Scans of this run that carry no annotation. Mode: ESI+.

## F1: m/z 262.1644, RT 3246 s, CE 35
│ mz │ I(rel) │
│ 226.8319 │ 100.0 │
│ 245.0782 │ 45.3 │
│ 244.1391 │ 28.1 │
│ 184.8584 │ 13.0 │
│ 115.9435 │ 11.1 │
│ 126.9571 │ 10.2 │
│ 220.1207 │ 8.0 │
│ 234.1362 │ 7.0 │
│ 205.9900 │ 6.6 │
│ 216.1888 │ 5.7 │

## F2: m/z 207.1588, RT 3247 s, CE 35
│ mz │ I(rel) │
│ 150.9772 │ 100.0 │
│ 133.0206 │ 54.6 │
│ 145.0099 │ 38.2 │
│ 88.9843 │ 24.6 │
│ 189.1046 │ 8.1 │
│ 165.1985 │ 3.5 │
│ 100.9716 │ 2.4 │
│ 178.8336 │ 2.0 │

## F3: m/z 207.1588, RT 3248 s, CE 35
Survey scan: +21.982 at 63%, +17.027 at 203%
│ mz │ I(rel) │
│ 150.9986 │ 100.0 │
│ 132.9628 │ 43.7 │
│ 145.0144 │ 30.4 │
│ 88.9783 │ 22.5 │
│ 189.1157 │ 7.9 │
│ 179.0318 │ 2.4 │
│ 166.0184 │ 2.1 │

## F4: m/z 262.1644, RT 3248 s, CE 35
│ mz │ I(rel) │
│ 244.9695 │ 100.0 │
│ 243.9752 │ 69.3 │
│ 226.0493 │ 30.3 │
│ 185.1361 │ 27.1 │
│ 220.9705 │ 25.7 │
│ 215.9476 │ 24.8 │
│ 206.1130 │ 21.6 │
│ 246.9147 │ 14.6 │
│ 97.0457 │ 12.0 │
│ 172.0696 │ 10.8 │

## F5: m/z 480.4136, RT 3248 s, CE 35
│ mz │ I(rel) │
│ 463.4094 │ 100.0 │
│ 350.9719 │ 73.8 │
│ 430.7281 │ 65.1 │
│ 445.3654 │ 63.2 │
│ 320.2359 │ 55.6 │
│ 392.3827 │ 55.5 │
│ 434.9805 │ 50.5 │
│ 339.1525 │ 41.8 │
│ 462.5307 │ 41.1 │
│ 422.4600 │ 40.6 │

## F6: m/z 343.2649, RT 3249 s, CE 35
│ mz │ I(rel) │
│ 325.2140 │ 100.0 │
│ 307.3565 │ 5.4 │
│ 269.2181 │ 3.9 │
│ 297.1469 │ 3.0 │
│ 254.9782 │ 2.9 │

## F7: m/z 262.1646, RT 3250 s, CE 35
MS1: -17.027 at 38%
│ mz │ I(rel) │
│ 226.9485 │ 100.0 │
│ 245.0397 │ 85.9 │
│ 243.9660 │ 51.0 │
│ 221.0231 │ 44.9 │
│ 206.1629 │ 22.3 │
│ 185.0800 │ 21.4 │
│ 98.8685 │ 16.7 │
│ 115.8405 │ 14.0 │
│ 127.0518 │ 13.7 │
│ 247.9574 │ 13.1 │

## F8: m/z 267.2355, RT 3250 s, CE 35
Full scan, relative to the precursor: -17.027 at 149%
│ mz │ I(rel) │
│ 249.1434 │ 100.0 │
│ 209.1312 │ 76.8 │
│ 169.0186 │ 35.4 │
│ 193.1451 │ 22.7 │
│ 231.1953 │ 20.2 │
│ 225.1679 │ 18.8 │
│ 148.8866 │ 15.5 │
│ 95.0451 │ 15.0 │
│ 109.1206 │ 13.3 │
│ 185.2175 │ 13.2 │

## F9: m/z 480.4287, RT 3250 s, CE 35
│ mz │ I(rel) │
│ 462.0908 │ 100.0 │
│ 463.2550 │ 54.4 │
│ 383.2772 │ 38.4 │
│ 434.7439 │ 25.8 │
│ 349.0883 │ 16.5 │
│ 278.1220 │ 15.7 │
│ 337.0793 │ 15.2 │
│ 439.8480 │ 15.1 │
│ 439.0979 │ 14.2 │
│ 253.1573 │ 13.1 │

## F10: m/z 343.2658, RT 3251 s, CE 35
│ mz │ I(rel) │
│ 325.2797 │ 100.0 │
│ 255.1891 │ 4.5 │
│ 307.1740 │ 4.3 │
│ 301.1554 │ 2.8 │
│ 211.1632 │ 2.1 │

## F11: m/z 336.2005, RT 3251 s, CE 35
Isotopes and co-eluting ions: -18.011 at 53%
│ mz │ I(rel) │
│ 318.1764 │ 100.0 │
│ 319.0230 │ 42.2 │
│ 123.0895 │ 31.4 │
│ 276.1201 │ 29.9 │
│ 291.0080 │ 25.8 │
│ 138.8958 │ 19.4 │
│ 169.0032 │ 19.3 │
│ 251.0942 │ 16.0 │
│ 115.0849 │ 15.9 │
│ 272.8953 │ 15.1 │

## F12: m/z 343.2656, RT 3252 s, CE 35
│ mz │ I(rel) │
│ 325.2580 │ 100.0 │
│ 301.8122 │ 4.9 │
│ 307.1157 │ 4.4 │
│ 254.9218 │ 3.5 │

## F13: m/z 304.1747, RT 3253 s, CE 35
│ mz │ I(rel) │
│ 286.9464 │ 100.0 │
│ 268.8848 │ 45.5 │
│ 286.0393 │ 37.6 │
│ 262.9092 │ 28.7 │
│ 258.3218 │ 12.7 │
│ 226.7446 │ 10.8 │
│ 240.9477 │ 9.8 │
│ 243.9621 │ 5.8 │
│ 251.1041 │ 4.5 │
│ 261.1564 │ 4.0 │

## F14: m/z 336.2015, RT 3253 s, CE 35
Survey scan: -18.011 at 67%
│ mz │ I(rel) │
│ 318.2593 │ 100.0 │
│ 318.9343 │ 52.0 │
│ 168.9932 │ 24.5 │
│ 251.1238 │ 16.2 │
│ 300.6890 │ 14.4 │
│ 261.9303 │ 14.2 │
│ 123.0336 │ 11.9 │
│ 304.9438 │ 9.9 │
│ 295.1960 │ 9.4 │
│ 240.0704 │ 7.4 │

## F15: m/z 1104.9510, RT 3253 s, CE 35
│ mz │ I(rel) │
│ 1068.6288 │ 100.0 │

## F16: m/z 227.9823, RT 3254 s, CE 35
│ mz │ I(rel) │
│ 186.9380 │ 100.0 │
│ 210.1396 │ 14.8 │
│ 211.0908 │ 8.1 │
│ 209.1533 │ 7.6 │
│ 193.0563 │ 4.1 │
│ 169.0922 │ 3.6 │
│ 170.0472 │ 3.0 │
│ 120.9543 │ 2.6 │
│ 191.1634 │ 2.2 │
│ 175.1968 │ 2.1 │

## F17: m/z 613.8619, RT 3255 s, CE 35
│ mz │ I(rel) │
│ 567.2841 │ 100.0 │
│ 540.4244 │ 90.7 │
│ 448.3386 │ 84.7 │
│ 211.1413 │ 79.8 │
│ 233.2576 │ 73.7 │
│ 351.1588 │ 70.8 │
│ 456.8773 │ 70.1 │
│ 532.9984 │ 61.1 │
│ 439.4016 │ 56.3 │
│ 328.8096 │ 44.3 │

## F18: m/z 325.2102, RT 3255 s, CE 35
│ mz │ I(rel) │
│ 269.2583 │ 100.0 │
│ 268.1642 │ 44.5 │
│ 307.1483 │ 13.0 │
│ 267.1638 │ 4.0 │
│ 213.0901 │ 2.8 │
│ 278.9985 │ 2.0 │

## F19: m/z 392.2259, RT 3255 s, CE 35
│ mz │ I(rel) │
│ 148.9773 │ 100.0 │
│ 149.9470 │ 46.4 │
│ 279.2115 │ 30.1 │
│ 280.0879 │ 22.9 │
│ 166.8465 │ 20.1 │
│ 329.2340 │ 10.3 │
│ 168.0499 │ 10.1 │
│ 343.0271 │ 6.8 │
│ 315.0019 │ 6.0 │
│ 350.7622 │ 5.7 │

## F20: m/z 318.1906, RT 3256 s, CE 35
│ mz │ I(rel) │
│ 301.1176 │ 100.0 │
│ 282.9761 │ 85.2 │
│ 169.1026 │ 32.4 │
│ 268.9925 │ 17.2 │
│ 286.7524 │ 16.2 │
│ 254.7433 │ 15.5 │
│ 244.1862 │ 14.2 │
│ 272.7646 │ 11.5 │
│ 243.0793 │ 11.2 │
│ 260.9993 │ 10.1 │

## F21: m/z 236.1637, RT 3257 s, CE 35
│ mz │ I(rel) │
│ 166.0083 │ 100.0 │
│ 150.9703 │ 9.5 │
│ 221.0667 │ 3.3 │

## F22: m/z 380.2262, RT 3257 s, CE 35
│ mz │ I(rel) │
│ 362.1027 │ 100.0 │
│ 363.1821 │ 30.6 │
│ 339.0260 │ 29.4 │
│ 293.2333 │ 17.1 │
│ 371.9134 │ 14.7 │
│ 122.9041 │ 14.2 │
│ 292.3497 │ 13.7 │
│ 333.8547 │ 13.5 │
│ 316.2743 │ 12.5 │
│ 344.7185 │ 12.2 │

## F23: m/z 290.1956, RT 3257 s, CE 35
│ mz │ I(rel) │
│ 273.1730 │ 100.0 │
│ 227.0551 │ 41.3 │
│ 248.8872 │ 14.8 │
│ 241.2721 │ 11.8 │
│ 176.9539 │ 9.1 │
│ 126.8313 │ 8.5 │
│ 169.0647 │ 8.4 │
│ 211.1501 │ 6.7 │
│ 212.8952 │ 6.6 │
│ 259.0078 │ 6.5 │

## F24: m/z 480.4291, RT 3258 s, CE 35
│ mz │ I(rel) │
│ 463.1883 │ 100.0 │
│ 462.3013 │ 65.4 │
│ 403.2224 │ 38.3 │
│ 205.1909 │ 38.1 │
│ 309.3451 │ 37.3 │
│ 446.0648 │ 35.3 │
│ 384.9257 │ 32.0 │
│ 395.3829 │ 30.2 │
│ 406.0343 │ 26.6 │
│ 451.0410 │ 26.1 │

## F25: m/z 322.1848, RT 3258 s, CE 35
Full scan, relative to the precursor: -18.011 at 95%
│ mz │ I(rel) │
│ 304.7578 │ 100.0 │
│ 303.8160 │ 53.4 │
│ 275.9571 │ 21.4 │
│ 287.1190 │ 20.1 │
│ 280.0929 │ 19.7 │
│ 294.0538 │ 12.7 │
│ 234.2524 │ 11.9 │
│ 247.9672 │ 11.6 │
│ 192.8530 │ 11.0 │
│ 100.9867 │ 9.3 │

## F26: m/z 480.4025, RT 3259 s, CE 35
│ mz │ I(rel) │
│ 462.2663 │ 100.0 │
│ 438.8062 │ 28.0 │
│ 388.2001 │ 26.6 │
│ 236.8485 │ 23.4 │
│ 417.0650 │ 21.4 │
│ 379.2680 │ 18.4 │
│ 443.9463 │ 17.7 │
│ 444.6621 │ 17.0 │
│ 434.0801 │ 16.2 │
│ 463.1642 │ 16.0 │

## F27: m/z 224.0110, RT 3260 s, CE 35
│ mz │ I(rel) │
│ 182.8784 │ 100.0 │
│ 207.0426 │ 78.6 │
│ 208.0098 │ 24.2 │
│ 200.8489 │ 8.9 │
│ 205.9692 │ 7.0 │
│ 153.0607 │ 6.5 │
│ 178.0276 │ 3.1 │
│ 165.0281 │ 2.9 │
│ 151.9438 │ 2.9 │
│ 180.0147 │ 2.7 │

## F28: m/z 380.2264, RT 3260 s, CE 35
│ mz │ I(rel) │
│ 362.2300 │ 100.0 │
│ 362.9748 │ 66.7 │
│ 122.9547 │ 29.9 │
│ 213.1623 │ 19.6 │
│ 275.0699 │ 18.6 │
│ 258.0656 │ 18.5 │
│ 335.3137 │ 17.7 │
│ 139.1359 │ 17.2 │
│ 344.3411 │ 16.4 │
│ 279.1160 │ 14.7 │

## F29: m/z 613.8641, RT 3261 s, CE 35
│ mz │ I(rel) │
│ 596.4199 │ 100.0 │
│ 555.6148 │ 43.2 │
│ 469.3446 │ 39.2 │
│ 468.3542 │ 31.8 │
│ 537.9594 │ 29.1 │
│ 365.2781 │ 22.0 │
│ 357.0430 │ 21.9 │
│ 569.5021 │ 20.6 │
│ 358.2219 │ 20.5 │
│ 556.4561 │ 18.8 │

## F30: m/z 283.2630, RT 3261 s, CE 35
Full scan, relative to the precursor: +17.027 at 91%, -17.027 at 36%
│ mz │ I(rel) │
│ 265.2068 │ 100.0 │
│ 94.9737 │ 22.7 │
│ 149.0583 │ 19.0 │
│ 120.9040 │ 18.2 │
│ 109.0794 │ 17.2 │
│ 135.0324 │ 14.9 │
│ 123.0670 │ 13.5 │
│ 225.1500 │ 11.0 │
│ 236.9677 │ 8.9 │
│ 267.1223 │ 8.5 │

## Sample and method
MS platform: LTQ-FT (Thermo Fisher Scientific)
Sample: a blank or control run
Study: LC-MS analysis of parsley
